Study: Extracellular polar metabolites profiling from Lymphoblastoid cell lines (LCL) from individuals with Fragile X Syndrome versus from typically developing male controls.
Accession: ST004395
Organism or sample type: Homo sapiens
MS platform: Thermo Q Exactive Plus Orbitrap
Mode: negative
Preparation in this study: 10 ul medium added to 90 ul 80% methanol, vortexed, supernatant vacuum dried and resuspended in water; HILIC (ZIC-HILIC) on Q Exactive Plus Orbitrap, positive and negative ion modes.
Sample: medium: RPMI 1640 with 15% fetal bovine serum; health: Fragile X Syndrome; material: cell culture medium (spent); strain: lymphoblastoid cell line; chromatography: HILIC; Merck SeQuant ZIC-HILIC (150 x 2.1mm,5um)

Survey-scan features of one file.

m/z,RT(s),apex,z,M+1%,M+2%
136.998,5,8.1e4,-,-,-
106.048,10,1.0e5,-,-,-
190.081,10,6.4e4,-,-,-
156.894,10,4.5e4,-,-,-
154.025,10,4.3e4,-,-,-
130.991,13,4.4e4,-,-,-
107.037,14,1.9e5,-,-,-
84.019,14,8.5e4,-,-,-
100.998,14,8.2e4,-,-,-
72.992,14,6.4e4,-,-,-
164.057,14,5.5e4,-,-,-
181.072,14,4.7e4,-,-,-
117.019,15,2.5e5,-,-,-
127.014,15,7.1e4,-,-,-
167.045,15,6.0e4,-,-,-
123.038,15,6.0e4,-,-,-
149.071,15,5.6e4,-,-,-
148.070,15,5.2e4,-,-,-
215.057,15,5.1e4,-,-,-
120.032,15,5.1e4,-,-,-
192.088,15,5.0e4,-,-,-
201.041,15,4.6e4,-,-,-
192.041,15,4.6e4,-,-,-
179.093,15,4.5e4,-,-,-
171.030,15,4.4e4,-,-,-
136.998,17,1.0e5,-,-,-
124.039,18,7.5e4,-,-,-
153.991,18,4.9e4,-,-,-
96.976,18,4.6e4,-,-,-
179.988,20,4.8e4,-,-,-
129.045,20,4.7e4,-,-,-
82.953,21,4.5e4,-,-,-
117.020,26,2.1e5,-,-,-
136.998,26,8.3e4,-,-,-
220.083,26,7.3e4,-,-,-
195.067,26,6.6e4,-,-,-
168.040,26,5.5e4,-,-,-
163.069,26,5.3e4,-,-,-
99.924,26,5.2e4,-,-,-
178.025,26,4.7e4,-,-,-
182.056,26,4.7e4,-,-,-
76.987,27,6.5e4,-,-,-
164.057,27,6.2e4,-,-,-
181.051,27,6.0e4,-,-,-
84.044,27,5.5e4,-,-,-
179.093,27,5.0e4,-,-,-
216.052,27,4.9e4,-,-,-
174.086,27,4.6e4,-,-,-
220.083,30,8.6e4,-,-,-
217.084,30,6.6e4,-,-,-
215.104,30,6.6e4,-,-,-
163.050,30,5.3e4,-,-,-
165.029,30,5.1e4,-,-,-
82.048,30,4.4e4,-,-,-
221.067,30,4.4e4,-,-,-
107.037,31,1.9e5,-,-,-
124.014,31,5.7e4,-,-,-
72.008,31,4.9e4,-,-,-
109.051,33,5.4e4,-,-,-
99.055,33,5.1e4,-,-,-
123.044,34,5.3e4,-,-,-
92.994,34,4.6e4,-,-,-
136.998,37,8.5e4,-,-,-
201.041,37,5.2e4,-,-,-
190.081,37,4.8e4,-,-,-
120.032,39,5.3e4,-,-,-
71.012,39,5.2e4,-,-,-
175.098,39,4.9e4,-,-,-
242.115,39,4.6e4,-,-,-
188.938,40,6.3e4,-,-,-
168.077,40,5.3e4,-,-,-
176.065,40,5.3e4,-,-,-
109.076,42,5.0e4,-,-,-
108.027,43,4.6e4,-,-,-
136.998,45,9.6e4,-,-,-
83.032,45,5.6e4,-,-,-
106.036,46,1.1e5,-,-,-
139.061,46,7.7e4,-,-,-
215.057,46,7.3e4,-,-,-
181.051,46,7.0e4,-,-,-
215.104,46,6.9e4,-,-,-
170.071,46,6.7e4,-,-,-
197.057,46,6.7e4,-,-,-
186.041,46,6.5e4,-,-,-
215.068,46,6.4e4,-,-,-
195.067,46,6.0e4,-,-,-
171.030,46,5.9e4,-,-,-
76.987,46,5.9e4,-,-,-
192.077,46,5.7e4,-,-,-
145.059,46,5.6e4,-,-,-
85.003,46,5.2e4,-,-,-
141.020,46,5.1e4,-,-,-
208.062,46,5.1e4,-,-,-
107.031,46,4.7e4,-,-,-
147.074,46,4.6e4,-,-,-
214.109,48,8.3e4,-,-,-
199.081,48,5.0e4,-,-,-
153.991,48,4.5e4,-,-,-
175.025,50,5.1e4,-,-,-
125.054,50,4.8e4,-,-,-
71.012,50,4.3e4,-,-,-
107.037,53,1.4e5,-,-,-
195.905,53,6.3e4,-,-,-
201.041,53,5.2e4,-,-,-
92.994,53,4.6e4,-,-,-
220.083,55,6.3e4,-,-,-
72.008,56,5.8e4,-,-,-
102.055,56,5.7e4,-,-,-
134.046,56,4.4e4,-,-,-
182.056,58,5.7e4,-,-,-
164.115,58,5.0e4,-,-,-
146.024,59,5.3e4,-,-,-
144.043,61,4.3e4,-,-,-
76.003,62,3.6e5,-,-,-
117.020,62,2.7e5,-,-,-
100.998,62,1.2e5,-,-,-
84.019,62,1.1e5,-,-,-
125.071,62,1.0e5,-,-,-
121.003,62,9.0e4,-,-,-
76.987,62,9.0e4,-,-,-
217.084,62,8.7e4,-,-,-
216.052,62,7.7e4,-,-,-
84.044,62,7.6e4,-,-,-
127.014,62,7.6e4,-,-,-
141.020,62,7.0e4,-,-,-
197.057,62,6.7e4,-,-,-
107.060,62,6.4e4,-,-,-
163.025,62,6.2e4,-,-,-
190.081,62,6.0e4,-,-,-
188.046,62,5.8e4,-,-,-
154.025,62,5.7e4,-,-,-
164.057,62,5.5e4,-,-,-
179.093,62,5.4e4,-,-,-
134.059,62,5.3e4,-,-,-
194.056,62,5.3e4,-,-,-
206.068,62,5.0e4,-,-,-
107.031,62,4.7e4,-,-,-
220.146,62,4.3e4,-,-,-
179.988,68,5.0e4,-,-,-
164.115,69,5.2e4,-,-,-
166.025,69,4.3e4,-,-,-
113.023,71,5.1e4,-,-,-
160.087,72,5.4e4,-,-,-
163.050,72,5.0e4,-,-,-
117.020,74,2.4e5,-,-,-
215.104,74,6.2e4,-,-,-
192.077,74,5.7e4,-,-,-
120.032,74,5.6e4,-,-,-
109.003,75,9.7e4,-,-,-
220.083,75,8.4e4,-,-,-
121.003,75,7.9e4,-,-,-
123.038,75,7.2e4,-,-,-
85.003,75,6.9e4,-,-,-
72.992,75,6.9e4,-,-,-
164.057,75,6.3e4,-,-,-
149.071,75,6.3e4,-,-,-
168.077,75,6.3e4,-,-,-
85.039,75,6.2e4,-,-,-
132.029,75,6.0e4,-,-,-
94.037,75,5.2e4,-,-,-
147.075,75,5.2e4,-,-,-
204.052,75,5.2e4,-,-,-
124.039,75,4.8e4,-,-,-
116.070,77,6.2e4,-,-,-
201.041,77,5.5e4,-,-,-
99.055,77,5.5e4,-,-,-
334.896,77,5.4e4,-,-,-
161.913,77,4.5e4,-,-,-
136.998,78,8.2e4,-,-,-
92.994,80,4.5e4,-,-,-
188.938,81,6.0e4,-,-,-
179.093,81,5.3e4,-,-,-
99.924,81,5.1e4,-,-,-
215.068,83,7.5e4,-,-,-
181.051,83,7.1e4,-,-,-
199.098,83,6.4e4,-,-,-
217.084,83,6.3e4,-,-,-
190.081,83,6.2e4,-,-,-
176.065,83,6.2e4,-,-,-
107.060,83,6.1e4,-,-,-
195.067,83,6.1e4,-,-,-
215.057,83,5.9e4,-,-,-
265.121,83,5.8e4,-,-,-
192.077,83,5.7e4,-,-,-
144.043,83,5.4e4,-,-,-
163.050,83,5.3e4,-,-,-
171.030,83,4.9e4,-,-,-
96.976,83,4.6e4,-,-,-
174.086,83,4.6e4,-,-,-
136.998,84,9.1e4,-,-,-
146.024,84,4.7e4,-,-,-
201.041,84,4.7e4,-,-,-
216.052,84,4.5e4,-,-,-
145.059,84,4.3e4,-,-,-
123.044,85,4.7e4,-,-,-
106.048,87,7.9e4,-,-,-
138.018,87,6.2e4,-,-,-
113.023,87,5.1e4,-,-,-
163.025,87,5.0e4,-,-,-
71.012,87,4.7e4,-,-,-
176.071,88,4.7e4,-,-,-
115.002,90,6.7e4,-,-,-
158.126,90,4.9e4,-,-,-
136.998,91,1.1e5,-,-,-
186.066,91,6.3e4,-,-,-
256.095,91,6.0e4,-,-,-
141.020,91,5.9e4,-,-,-
268.924,91,5.0e4,-,-,-
256.120,91,4.9e4,-,-,-
82.953,91,4.8e4,-,-,-
112.014,93,6.3e4,-,-,-
92.994,93,5.5e4,-,-,-
110.071,99,6.3e4,-,-,-
154.025,99,5.7e4,-,-,-
103.029,99,5.4e4,-,-,-
182.056,99,5.3e4,-,-,-
175.025,99,5.0e4,-,-,-
92.928,99,4.7e4,-,-,-
96.044,100,6.7e4,-,-,-
137.054,101,8.7e4,-,-,-
107.060,101,5.7e4,-,-,-
117.020,103,2.9e5,-,-,-
215.104,103,8.2e4,-,-,-
148.070,103,7.8e4,-,-,-
171.030,103,7.5e4,-,-,-
206.068,103,7.4e4,-,-,-
192.088,103,6.8e4,-,-,-
208.062,103,6.7e4,-,-,-
134.059,103,6.4e4,-,-,-
188.082,103,6.0e4,-,-,-
112.003,103,5.8e4,-,-,-
216.052,103,5.8e4,-,-,-
175.098,103,5.7e4,-,-,-
279.100,103,5.4e4,-,-,-
285.111,103,5.4e4,-,-,-
124.039,103,5.1e4,-,-,-
245.115,103,4.9e4,-,-,-
268.132,103,4.8e4,-,-,-
228.100,103,4.7e4,-,-,-
224.057,103,4.6e4,-,-,-
215.076,103,4.4e4,-,-,-
121.028,104,2.4e5,-,-,-
126.055,104,5.1e4,-,-,-
97.003,106,1.2e5,-,-,-
187.081,106,1.0e5,-,-,-
227.068,106,8.7e4,-,-,-
186.066,106,8.6e4,-,-,-
170.071,106,8.3e4,-,-,-
197.057,106,7.8e4,-,-,-
199.098,106,7.8e4,-,-,-
194.056,106,7.2e4,-,-,-
164.057,106,7.1e4,-,-,-
121.003,106,6.8e4,-,-,-
145.059,106,6.4e4,-,-,-
199.081,106,6.3e4,-,-,-
120.032,106,5.7e4,-,-,-
258.100,106,5.5e4,-,-,-
164.115,106,5.3e4,-,-,-
125.054,106,5.2e4,-,-,-
179.093,106,5.0e4,-,-,-
245.079,106,4.4e4,-,-,-
92.928,107,4.4e4,-,-,-
280.135,110,2.5e5,-,-,-
136.998,110,8.1e4,-,-,-
135.944,110,5.3e4,-,-,-
272.120,110,2.9e5,-,-,-
287.143,110,2.4e5,2,39,-
332.174,112,8.8e4,-,-,-
236.109,112,4.4e4,-,-,-
274.125,112,2.9e5,2,32,-
266.120,112,1.9e5,2,25,-
547.262,112,8.3e4,1,28,-
255.100,113,1.6e5,-,-,-
106.048,113,1.1e5,-,-,-
106.036,113,9.8e4,-,-,-
152.082,113,8.9e4,-,-,-
93.027,113,8.4e4,-,-,-
220.083,113,8.2e4,-,-,-
109.051,113,7.9e4,-,-,-
226.084,113,7.4e4,-,-,-
139.061,113,7.2e4,-,-,-
268.095,113,7.1e4,-,-,-
164.065,113,7.1e4,-,-,-
186.041,113,7.0e4,-,-,-
254.105,113,6.7e4,-,-,-
215.057,113,6.1e4,-,-,-
99.924,113,6.0e4,-,-,-
174.086,113,6.0e4,-,-,-
325.166,113,5.7e4,-,-,-
285.110,113,5.4e4,-,-,-
228.100,113,5.3e4,-,-,-
410.221,113,4.9e4,2,38,-
72.008,113,4.8e4,-,-,-
226.092,113,4.6e4,-,-,-
292.132,113,4.5e4,-,-,-
228.052,113,4.4e4,-,-,-
143.914,113,4.3e4,-,-,-
275.127,113,4.3e4,-,-,-
421.226,113,1.0e5,1,21,-
258.104,113,6.2e4,2,18,-
280.637,113,5.7e4,-,-,-
272.621,113,5.6e4,-,-,-
222.093,113,4.9e4,-,-,-
107.037,115,2.0e5,-,-,-
281.125,115,1.3e5,2,49,-
465.289,115,9.8e4,1,33,-
225.133,115,9.6e4,-,-,-
161.913,115,8.7e4,-,-,-
467.305,115,7.7e4,1,25,-
280.117,115,6.7e4,-,-,-
239.148,115,5.1e4,-,-,-
309.174,115,7.4e4,-,-,-
417.210,115,7.1e4,1,22,-
279.163,116,5.3e4,-,-,-
353.200,116,4.6e4,-,-,-
94.037,116,4.5e4,-,-,-
162.892,116,4.4e4,-,-,-
331.264,116,2.5e5,1,26,-
333.280,116,7.3e4,1,27,-
323.169,116,4.8e4,-,-,-
262.095,116,4.3e4,-,-,-
329.248,117,3.3e5,1,29,-
307.264,117,1.2e5,1,20,-
309.280,117,1.1e5,-,-,-
295.264,117,1.0e5,-,-,-
277.217,117,8.4e4,-,-,-
71.012,117,5.7e4,-,-,-
357.280,117,5.3e4,-,-,-
250.145,117,4.4e4,-,-,-
305.249,118,3.5e5,1,23,-
269.249,118,2.3e5,1,20,-
267.233,118,1.5e5,-,-,-
301.217,118,5.0e4,-,-,-
255.589,118,4.7e4,-,-,-
219.088,119,9.2e4,-,-,-
158.126,119,5.6e4,-,-,-
141.019,119,4.9e4,-,-,-
268.236,119,4.9e4,-,-,-
870.587,119,4.8e4,-,-,-
241.217,119,2.7e5,1,16,-
307.145,119,1.7e5,1,25,-
269.212,119,1.7e5,1,12,-
251.202,119,1.6e5,1,19,-
269.131,119,1.3e5,-,-,-
293.212,119,1.1e5,-,-,-
280.622,119,9.1e4,-,-,-
379.216,119,4.4e4,-,-,-
388.156,119,4.4e4,-,-,-
271.228,120,2.3e5,1,20,-
297.243,120,2.0e5,1,21,-
249.077,120,2.0e5,2,22,-
482.176,120,1.6e5,1,25,-
189.103,120,1.4e5,-,-,-
223.028,120,1.2e5,-,-,-
295.228,120,8.8e4,-,-,-
251.096,120,6.3e4,-,-,-
135.944,120,5.6e4,-,-,-
122.024,120,5.5e4,-,-,-
399.221,120,5.5e4,-,-,-
286.215,120,4.8e4,-,-,-
249.186,121,1.3e5,-,-,-
319.228,121,8.8e4,1,21,-
313.078,121,8.3e4,-,-,-
243.196,121,4.6e4,-,-,-
277.144,122,2.6e5,1,21,-
241.072,122,2.0e5,2,22,-
291.124,122,1.7e5,2,46,-
213.185,122,1.5e5,-,-,-
225.185,122,1.4e5,1,16,-
299.259,122,1.3e5,1,22,-
820.572,122,8.1e4,1,49,-
328.162,122,6.8e4,-,-,-
252.073,122,6.6e4,-,-,-
374.245,122,3.8e5,1,26,-
351.127,122,9.3e4,-,-,-
497.167,122,8.0e4,1,28,-
377.200,122,5.3e4,-,-,-
229.054,123,3.1e5,1,9,-
215.038,123,1.6e5,-,-,-
239.059,123,1.4e5,-,-,-
483.298,123,4.8e4,-,-,-
221.067,123,4.6e4,-,-,-
293.645,124,1.3e5,2,37,-
329.170,124,8.4e4,-,-,-
234.064,124,5.2e4,-,-,-
281.059,125,3.5e5,2,29,-
197.154,125,1.1e5,-,-,-
119.035,125,9.1e4,-,-,-
413.200,125,8.0e4,1,17,-
137.054,125,6.4e4,-,-,-
112.014,125,6.3e4,-,-,-
148.070,125,6.1e4,-,-,-
186.066,125,6.0e4,-,-,-
216.052,125,5.6e4,-,-,-
82.953,125,5.0e4,-,-,-
162.892,125,4.9e4,-,-,-
241.181,125,4.8e4,-,-,-
247.072,125,4.6e4,-,-,-
482.295,125,1.6e5,-,-,-
185.154,126,2.4e5,-,-,-
